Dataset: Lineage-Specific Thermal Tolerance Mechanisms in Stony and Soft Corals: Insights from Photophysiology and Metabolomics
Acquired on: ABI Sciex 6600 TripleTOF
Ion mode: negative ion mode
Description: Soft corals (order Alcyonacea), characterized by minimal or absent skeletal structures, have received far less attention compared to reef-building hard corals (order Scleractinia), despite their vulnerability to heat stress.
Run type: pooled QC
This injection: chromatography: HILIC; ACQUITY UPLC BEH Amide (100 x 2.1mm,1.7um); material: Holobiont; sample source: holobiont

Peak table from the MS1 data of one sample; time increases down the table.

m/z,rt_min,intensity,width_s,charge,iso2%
251.068,0.37,8.4e6,3,-,-
346.104,0.37,8.0e6,3,-,-
617.211,0.37,7.7e6,3,-,-
470.255,0.37,7.0e6,4,-,-
528.261,0.37,6.6e6,3,-,-
431.111,0.37,5.0e6,5,-,-
376.115,0.37,4.9e6,3,-,-
142.051,0.39,1.6e7,3,-,-
201.067,0.39,1.5e7,3,-,-
334.105,0.39,1.3e7,4,-,-
253.062,0.39,1.2e7,3,-,-
326.115,0.39,1.2e7,3,-,-
448.137,0.39,1.1e7,3,-,-
606.949,0.39,1.1e7,3,-,-
545.189,0.39,1.1e7,3,-,-
395.110,0.39,9.9e6,3,-,-
500.143,0.39,8.7e6,4,-,-
605.950,0.39,8.7e6,3,-,-
492.163,0.39,8.3e6,3,-,-
291.099,0.39,7.7e6,3,-,-
677.232,0.39,7.4e6,3,-,-
532.158,0.39,7.0e6,3,-,-
309.109,0.39,6.8e6,2,-,-
407.110,0.39,6.8e6,6,-,-
288.063,0.39,5.2e6,5,-,-
382.116,0.39,5.2e6,5,-,-
377.099,0.39,4.5e6,3,-,-
282.969,0.40,1.5e7,3,-,-
467.131,0.40,1.5e7,4,-,-
328.130,0.40,1.3e7,2,-,-
481.147,0.40,1.2e7,3,-,-
163.015,0.40,1.2e7,3,-,-
245.057,0.40,1.1e7,4,-,-
298.083,0.40,1.1e7,3,-,-
145.041,0.40,1.0e7,3,-,-
325.094,0.40,9.6e6,3,-,-
624.205,0.40,9.6e6,2,-,-
566.199,0.40,9.3e6,3,-,-
473.156,0.40,8.9e6,3,-,-
575.435,0.40,8.7e6,3,-,-
230.997,0.40,8.6e6,4,-,-
544.255,0.40,7.1e6,5,-,-
344.125,0.40,6.9e6,3,-,-
264.140,0.40,6.9e6,4,-,-
284.966,0.40,6.2e6,3,-,-
204.067,0.40,5.7e6,5,-,-
159.020,0.40,5.5e6,4,-,-
186.031,0.40,4.9e6,5,-,-
258.098,0.40,3.8e6,7,-,-
490.147,0.40,3.3e6,3,-,-
115.030,0.41,1.6e7,4,-,-
219.041,0.41,1.3e7,5,-,-
557.320,0.41,1.2e7,3,-,-
227.083,0.41,1.2e7,4,-,-
208.051,0.41,9.1e6,3,-,-
173.036,0.41,8.9e6,4,-,-
187.051,0.41,8.9e6,6,-,-
552.184,0.41,8.8e6,4,-,-
168.030,0.41,7.7e6,5,-,-
261.052,0.41,6.9e6,3,-,-
137.012,0.41,4.7e6,5,-,-
213.067,0.41,4.4e6,5,-,-
357.120,0.41,4.4e6,9,-,-
578.200,0.42,1.4e7,3,1,-
605.211,0.42,1.3e7,5,-,-
240.078,0.42,1.2e7,3,-,-
380.714,0.42,1.1e7,3,-,-
401.245,0.42,1.1e7,3,-,-
489.362,0.42,1.0e7,4,-,-
252.088,0.42,8.9e6,6,-,-
240.051,0.42,8.9e6,7,-,-
121.007,0.42,8.8e6,5,-,-
270.140,0.42,7.7e6,3,-,-
137.025,0.42,7.1e6,3,-,-
82.006,0.42,6.9e6,5,-,-
270.089,0.42,6.8e6,3,-,-
569.319,0.42,5.6e6,3,-,-
226.830,0.42,4.6e6,3,-,-
282.910,0.42,4.3e6,3,-,-
441.105,0.42,4.2e6,3,-,-
591.195,0.43,1.5e7,3,1,-
108.009,0.43,1.4e7,3,-,-
89.024,0.43,1.4e7,7,-,-
350.136,0.43,1.4e7,3,-,-
250.125,0.43,1.3e7,3,-,-
278.146,0.43,1.3e7,3,2,-
248.093,0.43,9.4e6,3,-,-
353.216,0.43,9.3e6,3,-,-
366.131,0.43,6.9e6,6,-,-
90.035,0.43,6.7e6,6,-,-
123.009,0.43,5.7e6,6,-,-
577.285,0.43,5.7e6,3,-,-
322.105,0.43,5.7e6,3,-,-
308.125,0.43,5.5e6,16,-,-
198.077,0.43,5.2e6,3,-,-
421.299,0.43,5.1e6,3,-,-
176.072,0.43,3.5e6,3,-,-
499.158,0.43,3.2e6,5,-,-
183.031,0.43,2.1e6,5,-,-
282.186,0.44,1.4e7,3,-,-
309.073,0.44,1.2e7,7,-,-
125.024,0.44,1.0e7,7,-,-
485.283,0.44,7.7e6,3,-,-
288.099,0.44,7.2e6,4,-,-
244.109,0.44,6.5e6,4,-,-
131.062,0.44,4.9e6,4,-,-
293.114,0.44,4.4e6,3,-,-
550.169,0.44,4.3e6,3,-,-
236.068,0.45,1.1e7,9,-,-
110.001,0.45,9.9e6,6,-,-
441.153,0.45,8.7e6,5,-,-
84.009,0.45,8.2e6,6,-,-
131.025,0.45,7.3e6,5,-,-
353.055,0.45,6.3e6,3,-,-
647.184,0.45,5.4e6,5,-,-
328.899,0.45,5.2e6,4,-,-
493.299,0.45,5.0e6,5,-,-
509.331,0.45,4.8e6,3,-,-
183.012,0.45,4.3e6,3,-,-
134.025,0.45,4.2e6,13,-,-
167.047,0.45,3.9e6,4,-,-
408.998,0.45,3.1e6,3,-,-
303.099,0.46,1.0e7,5,-,-
423.014,0.46,1.0e7,6,-,-
199.061,0.46,9.9e6,3,-,-
186.041,0.46,9.8e6,7,-,-
121.017,0.46,7.6e6,3,-,-
80.014,0.46,7.2e6,5,-,-
166.058,0.46,6.7e6,5,-,-
274.083,0.46,5.2e6,3,-,-
106.030,0.46,5.1e6,8,-,-
206.070,0.46,4.3e6,4,-,-
419.108,0.46,3.4e6,5,-,-
383.073,0.46,3.3e6,3,-,-
273.088,0.46,3.1e6,10,-,-
450.062,0.47,1.6e7,4,2,-
519.173,0.47,1.4e7,3,-,-
169.051,0.47,1.4e7,3,-,-
203.002,0.47,1.3e7,3,-,-
449.064,0.47,1.3e7,4,2,-
97.030,0.47,1.2e7,5,-,-
192.067,0.47,1.2e7,5,-,-
451.061,0.47,7.3e6,4,-,-
136.999,0.47,7.0e6,4,-,-
169.014,0.47,5.9e6,3,-,-
135.020,0.47,4.5e6,9,-,-
184.025,0.47,3.7e6,5,-,-
899.333,0.47,3.5e6,3,-,-
591.431,0.48,1.5e7,3,-,-
412.249,0.48,1.4e7,5,1,-
448.065,0.48,1.0e7,4,-,-
155.035,0.48,8.1e6,4,-,-
162.020,0.48,6.2e6,4,-,-
274.003,0.48,5.8e6,5,-,-
93.009,0.48,5.8e6,4,-,-
230.013,0.48,5.3e6,6,-,-
505.158,0.48,5.0e6,3,-,-
538.168,0.48,4.9e6,6,-,-
83.025,0.48,3.4e6,3,-,-
109.030,0.48,3.2e6,3,-,-
393.094,0.48,2.3e6,5,-,-
874.300,0.50,1.5e7,3,-,-
91.030,0.50,1.4e7,5,-,-
148.040,0.50,1.4e7,4,-,-
241.083,0.50,1.2e7,3,-,-
549.185,0.50,1.2e7,4,-,-
129.056,0.50,9.9e6,3,-,-
563.200,0.50,8.0e6,4,-,-
94.030,0.50,7.6e6,5,-,-
577.415,0.50,6.9e6,3,-,-
455.255,0.50,4.2e6,3,-,-
425.120,0.50,4.2e6,3,-,-
314.213,0.50,4.0e6,3,-,-
464.131,0.50,3.6e6,5,-,-
651.215,0.50,3.4e6,3,-,-
106.005,0.50,3.4e6,14,-,-
116.025,0.50,2.8e6,4,-,-
193.062,0.51,1.6e7,4,-,-
348.218,0.51,1.4e7,4,-,-
210.077,0.51,1.4e7,3,-,-
286.181,0.51,1.3e7,4,-,-
208.049,0.51,1.2e7,3,-,-
109.017,0.51,1.1e7,2,-,-
586.452,0.51,1.0e7,3,-,-
157.041,0.51,9.6e6,3,-,-
357.157,0.51,7.6e6,5,-,-
426.229,0.51,7.5e6,6,-,-
153.043,0.51,7.1e6,3,-,-
251.068,0.51,6.6e6,7,-,-
442.191,0.51,6.3e6,3,-,-
760.268,0.51,6.1e6,3,-,-
538.205,0.51,5.4e6,4,-,-
361.116,0.51,5.2e6,4,-,-
447.153,0.51,4.6e6,6,-,-
291.099,0.51,4.2e6,14,-,-
362.136,0.51,4.2e6,5,-,-
113.024,0.51,3.9e6,6,-,-
406.126,0.51,3.5e6,9,-,-
217.098,0.51,3.4e6,5,-,-
178.015,0.51,3.2e6,3,-,-
392.110,0.51,3.2e6,3,-,-
105.046,0.52,1.5e7,3,-,-
196.062,0.52,1.5e7,3,-,-
302.176,0.52,1.2e7,4,-,-
173.036,0.52,1.0e7,3,-,-
735.238,0.52,9.0e6,2,-,-
183.041,0.52,8.9e6,5,-,-
204.042,0.52,8.9e6,3,-,-
463.103,0.52,7.7e6,4,-,-
619.190,0.52,5.8e6,4,-,-
128.035,0.52,3.9e6,7,-,-
255.062,0.52,3.3e6,4,-,-
202.062,0.53,1.4e7,3,-,-
656.188,0.53,1.4e7,2,-,-
279.062,0.53,1.3e7,3,-,-
248.068,0.53,1.2e7,3,-,-
277.083,0.53,1.1e7,5,-,-
216.078,0.53,9.9e6,3,-,-
617.178,0.53,9.0e6,2,-,-
244.073,0.53,6.4e6,7,-,-
304.094,0.53,4.5e6,5,-,-
125.991,0.54,1.3e7,4,-,-
413.121,0.54,1.1e7,5,-,-
79.957,0.54,9.8e6,5,-,-
617.210,0.54,8.1e6,3,-,-
610.189,0.54,7.9e6,3,-,-
428.244,0.54,7.7e6,5,-,-
572.164,0.54,7.6e6,3,-,-
260.078,0.54,7.5e6,6,-,-
285.063,0.54,6.8e6,3,-,-
107.001,0.54,4.0e6,5,-,-
413.157,0.54,3.3e6,4,-,-
556.256,0.55,1.6e7,3,-,-
616.463,0.55,1.4e7,4,1,-
508.158,0.55,1.1e7,5,-,-
348.120,0.55,1.1e7,3,-,-
408.141,0.55,1.1e7,3,-,-
513.174,0.55,9.8e6,2,-,-
204.078,0.55,9.3e6,5,-,-
87.009,0.55,7.9e6,5,-,-
462.152,0.55,6.4e6,4,-,-
775.234,0.55,6.2e6,5,-,-
161.036,0.55,6.1e6,7,-,-
99.009,0.55,5.7e6,7,-,-
366.094,0.55,5.6e6,3,-,-
629.272,0.55,5.2e6,3,-,-
155.046,0.55,4.7e6,3,-,-
205.026,0.55,3.2e6,7,-,-
133.041,0.55,2.4e6,10,-,-
219.041,0.56,1.6e7,3,-,-
434.157,0.56,1.5e7,5,-,-
155.002,0.56,1.5e7,3,-,-
217.062,0.56,1.4e7,3,-,-
207.012,0.56,1.3e7,4,-,-
635.221,0.56,1.0e7,3,-,-
276.063,0.56,7.9e6,5,-,-
137.036,0.56,7.7e6,6,-,-
487.147,0.56,7.7e6,4,-,-
518.240,0.56,6.5e6,4,-,-
190.051,0.56,5.6e6,7,-,-
536.154,0.56,5.4e6,5,-,-
245.057,0.56,4.7e6,11,-,-
316.094,0.56,4.1e6,3,-,-
337.104,0.57,1.5e7,5,-,-
193.038,0.57,1.5e7,3,-,-
309.110,0.57,1.4e7,3,-,-
197.057,0.57,1.3e7,3,-,-
151.015,0.57,1.0e7,3,-,-
112.972,0.57,1.0e7,3,-,-
420.105,0.57,9.3e6,4,-,-
236.057,0.57,8.8e6,4,-,-
401.111,0.57,8.7e6,4,-,-
697.298,0.57,8.5e6,3,-,-
600.245,0.57,8.3e6,4,-,-
577.180,0.57,7.2e6,3,-,-
531.138,0.57,6.5e6,5,-,-
291.062,0.57,6.4e6,5,-,-
218.094,0.57,6.1e6,3,-,-
174.056,0.57,5.4e6,3,-,-
485.141,0.57,5.0e6,9,-,-
338.088,0.57,5.0e6,6,-,-
552.184,0.57,4.8e6,4,-,-
176.035,0.57,4.6e6,9,-,-
203.046,0.57,4.3e6,6,-,-
335.089,0.57,3.9e6,9,-,-
95.952,0.57,3.6e6,5,-,-
614.446,0.57,3.6e6,3,-,-
616.190,0.57,3.5e6,6,-,-
355.115,0.57,2.7e6,11,-,-
618.477,0.58,1.5e7,3,-,-
525.172,0.58,1.4e7,7,-,-
514.245,0.58,9.0e6,5,-,-
239.031,0.58,8.6e6,7,-,-
544.256,0.58,8.4e6,9,-,-
235.137,0.58,8.3e6,3,-,-
574.415,0.58,7.6e6,2,-,-
232.062,0.58,6.8e6,6,-,-
256.083,0.58,6.4e6,10,-,-
290.078,0.58,6.2e6,9,-,-
164.035,0.58,5.8e6,13,-,-
208.062,0.58,5.8e6,8,-,-
444.239,0.58,5.7e6,3,-,-
262.083,0.58,4.2e6,11,-,-
906.326,0.58,3.7e6,4,-,-
558.235,0.59,1.3e7,9,1,-
259.072,0.59,3.7e6,10,-,-
379.983,0.61,9.3e6,3,-,-
591.133,0.61,8.0e6,3,-,-
188.047,0.61,5.4e6,20,-,-
282.099,0.61,4.2e6,3,-,-
122.000,0.61,3.8e6,14,-,-
438.152,0.62,1.3e7,3,-,-
244.083,0.62,9.5e6,5,-,-
174.020,0.62,8.0e6,7,-,-
781.279,0.62,7.5e6,7,1,-
821.543,0.62,6.7e6,5,-,-
285.117,0.62,4.0e6,3,-,-
238.084,0.63,1.2e7,11,-,-
256.046,0.63,1.0e7,5,-,-
236.990,0.63,8.9e6,3,-,-
937.515,0.63,8.1e6,5,-,-
437.120,0.63,7.6e6,6,-,-
236.024,0.63,7.1e6,3,-,-
324.109,0.63,6.4e6,7,-,-
381.094,0.63,5.4e6,7,-,-
118.030,0.63,5.1e6,9,-,-
464.132,0.63,4.4e6,6,-,-
841.512,0.63,3.8e6,5,-,-
249.052,0.64,1.4e7,5,-,-
295.130,0.64,1.3e7,9,-,-
865.514,0.64,8.5e6,3,-,-
199.073,0.64,7.7e6,4,-,-
413.163,0.64,7.7e6,4,-,-
445.309,0.64,7.7e6,4,-,-
201.067,0.64,6.6e6,7,-,-
839.499,0.64,6.1e6,5,-,-
395.110,0.64,6.0e6,7,-,-
143.025,0.64,5.9e6,4,-,-
455.175,0.64,5.6e6,5,-,-
489.310,0.65,1.5e7,3,-,-
152.996,0.65,1.5e7,3,-,-
317.089,0.65,1.5e7,3,-,-
269.078,0.65,1.4e7,5,-,-
421.272,0.65,1.3e7,3,-,-
464.168,0.65,1.3e7,5,-,-
510.173,0.65,1.3e7,4,-,-
429.278,0.65,1.3e7,3,-,-
539.290,0.65,1.3e7,3,-,-
418.263,0.65,1.3e7,3,-,-
791.499,0.65,1.3e7,4,-,-
271.047,0.65,1.2e7,3,-,-
340.123,0.65,1.1e7,3,-,-
171.066,0.65,1.1e7,5,-,-
351.221,0.65,1.1e7,3,-,-
137.996,0.65,1.1e7,3,-,-
386.109,0.65,1.1e7,5,-,-
551.318,0.65,9.8e6,3,-,-
525.083,0.65,9.5e6,3,-,-
171.012,0.65,9.4e6,6,-,-
111.045,0.65,9.4e6,3,-,-
274.093,0.65,8.6e6,5,-,-
392.146,0.65,8.0e6,5,-,-
295.301,0.65,7.9e6,3,-,-
547.352,0.65,7.3e6,3,-,-
147.020,0.65,7.1e6,11,-,-
315.197,0.65,7.0e6,3,-,-
490.331,0.65,6.9e6,3,-,-
445.272,0.65,6.8e6,3,-,-
737.452,0.65,6.4e6,3,-,-
370.115,0.65,6.0e6,9,-,-
231.087,0.65,5.9e6,5,-,-
337.206,0.65,5.9e6,4,-,-
282.062,0.65,5.6e6,5,-,-
414.229,0.65,5.3e6,3,-,-
195.049,0.65,5.3e6,3,-,-
592.362,0.65,5.0e6,3,-,-
245.067,0.65,4.6e6,5,-,-
305.078,0.65,4.5e6,5,-,-
435.251,0.65,4.5e6,3,-,-
120.045,0.65,4.0e6,9,-,-
500.229,0.65,3.6e6,8,-,-
156.063,0.65,3.6e6,4,-,-
259.243,0.65,3.5e6,7,-,-
273.186,0.66,1.6e7,3,-,-
319.228,0.66,1.5e7,4,-,-
359.296,0.66,1.4e7,6,1,-
335.223,0.66,1.4e7,4,1,-
251.202,0.66,1.3e7,3,-,-
305.240,0.66,9.5e6,8,-,-
328.237,0.66,9.2e6,8,-,-
365.270,0.66,8.9e6,3,-,-
171.041,0.66,8.6e6,5,-,-
356.135,0.66,8.3e6,6,-,-
767.264,0.66,6.8e6,5,-,-
185.046,0.66,6.4e6,8,-,-
413.291,0.66,5.8e6,3,-,-
696.510,0.66,5.3e6,5,-,-
480.381,0.66,5.2e6,4,-,-
294.133,0.66,4.4e6,7,-,-
642.215,0.66,4.2e6,5,-,-
